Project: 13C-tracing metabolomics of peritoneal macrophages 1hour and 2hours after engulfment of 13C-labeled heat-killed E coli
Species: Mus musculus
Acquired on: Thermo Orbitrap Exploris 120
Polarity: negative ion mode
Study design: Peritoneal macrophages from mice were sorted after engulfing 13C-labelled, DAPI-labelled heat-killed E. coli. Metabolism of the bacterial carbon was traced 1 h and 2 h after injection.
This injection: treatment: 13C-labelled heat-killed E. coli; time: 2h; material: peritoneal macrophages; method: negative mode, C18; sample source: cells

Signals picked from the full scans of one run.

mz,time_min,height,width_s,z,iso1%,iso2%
351.189,2.09,1.2e5,3,-,-,-
389.255,2.09,1.2e5,2,-,-,-
802.557,2.09,1.0e5,5,-,-,-
780.567,2.09,1.0e5,4,-,-,-
253.217,2.09,9.8e4,2,-,-,-
221.067,2.09,9.0e4,2,-,-,-
809.517,2.09,1.7e5,9,-,-,-
413.174,2.09,1.5e5,2,-,-,-
291.200,2.09,1.3e5,6,-,-,-
431.185,2.09,1.2e5,2,-,-,-
403.138,2.09,1.2e5,3,-,-,-
431.105,2.09,1.1e5,9,-,-,-
219.088,2.09,1.0e5,1,-,-,-
100.934,2.09,8.5e4,2,-,-,-
762.529,2.10,2.1e5,5,-,-,-
444.142,2.10,2.0e5,16,-,-,-
769.535,2.10,1.2e5,6,-,-,-
132.868,2.10,1.2e5,18,-,-,-
439.183,2.10,1.1e5,4,-,-,-
742.539,2.10,1.0e5,6,-,-,-
433.262,2.10,1.0e5,3,-,-,-
149.994,2.10,1.0e5,2,-,-,-
393.224,2.10,9.9e4,4,-,-,-
631.516,2.10,3.8e5,2,-,-,-
805.579,2.10,3.1e5,9,-,-,-
790.554,2.10,2.1e5,2,-,-,-
565.396,2.10,2.0e5,1,-,-,-
462.257,2.10,2.0e5,1,-,-,-
820.967,2.10,1.9e5,6,-,-,-
207.139,2.10,1.9e5,4,-,-,-
571.327,2.10,1.9e5,2,-,-,-
377.273,2.10,1.8e5,12,-,-,-
523.295,2.10,1.7e5,2,-,-,-
766.917,2.10,1.6e5,4,-,-,-
700.529,2.10,1.4e5,5,-,-,-
788.428,2.10,1.4e5,2,-,-,-
297.280,2.10,1.2e5,3,-,-,-
492.346,2.10,1.2e5,5,-,-,-
121.016,2.10,1.2e5,5,-,-,-
796.425,2.10,1.1e5,2,-,-,-
501.220,2.10,9.4e4,5,-,-,-
241.181,2.10,4.2e5,6,-,-,-
411.234,2.10,2.3e5,3,-,-,-
812.970,2.10,2.0e5,8,2,72,-
804.612,2.10,1.9e5,12,-,-,-
817.580,2.10,1.3e5,6,-,-,-
821.567,2.10,1.2e5,8,-,-,-
541.305,2.10,1.1e5,2,-,-,-
585.492,2.11,2.9e5,2,-,-,-
561.401,2.11,1.9e5,2,-,-,-
379.104,2.11,1.8e5,2,-,-,-
773.534,2.11,1.2e5,2,-,-,-
389.264,2.11,1.1e5,1,-,-,-
167.144,2.11,2.6e5,1,-,-,-
431.177,2.11,1.6e5,2,-,-,-
307.205,2.12,2.1e5,3,-,-,-
161.022,2.12,1.6e5,3,-,-,-
361.242,2.12,1.5e5,10,-,-,-
802.596,2.12,1.3e5,9,-,-,-
98.025,2.12,1.2e5,3,-,-,-
409.271,2.12,1.0e5,4,-,-,-
814.560,2.12,9.3e4,2,-,-,-
739.534,2.12,2.3e5,2,-,-,-
827.600,2.12,1.8e5,8,1,64,-
795.923,2.12,1.7e5,3,-,-,-
816.531,2.12,1.5e5,3,-,-,-
590.339,2.12,1.2e5,2,-,-,-
770.528,2.12,1.2e5,4,-,-,-
732.482,2.12,1.1e5,3,-,-,-
716.524,2.12,9.2e4,2,-,-,-
389.283,2.13,2.6e5,3,-,-,-
429.333,2.13,2.6e5,2,-,-,-
524.278,2.13,2.3e5,2,-,-,-
435.278,2.13,1.7e5,7,-,-,-
66.010,2.13,1.7e5,2,-,-,-
820.563,2.13,1.5e5,6,-,-,-
372.139,2.13,1.5e5,9,-,-,-
327.218,2.13,1.4e5,4,-,-,-
435.164,2.13,1.4e5,3,-,-,-
384.179,2.13,1.4e5,3,-,-,-
80.002,2.13,1.4e5,17,-,-,-
700.529,2.13,1.3e5,3,-,-,-
399.252,2.13,1.2e5,5,-,-,-
793.579,2.13,6.0e5,15,-,-,-
845.610,2.13,3.2e5,14,-,-,-
785.516,2.13,2.4e5,5,-,-,-
853.615,2.13,2.1e5,9,-,-,-
455.277,2.13,2.0e5,4,-,-,-
390.294,2.13,1.8e5,5,-,-,-
778.596,2.13,1.5e5,9,-,-,-
525.311,2.13,1.4e5,3,-,-,-
787.926,2.13,1.2e5,2,-,-,-
535.348,2.13,1.1e5,1,-,-,-
429.214,2.14,3.2e5,4,-,-,-
194.082,2.14,2.4e5,2,-,-,-
384.175,2.14,2.0e5,7,-,-,-
748.528,2.14,1.7e5,7,-,-,-
389.350,2.14,1.4e5,3,-,-,-
281.249,2.14,1.2e5,1,-,-,-
311.223,2.14,3.3e5,6,-,-,-
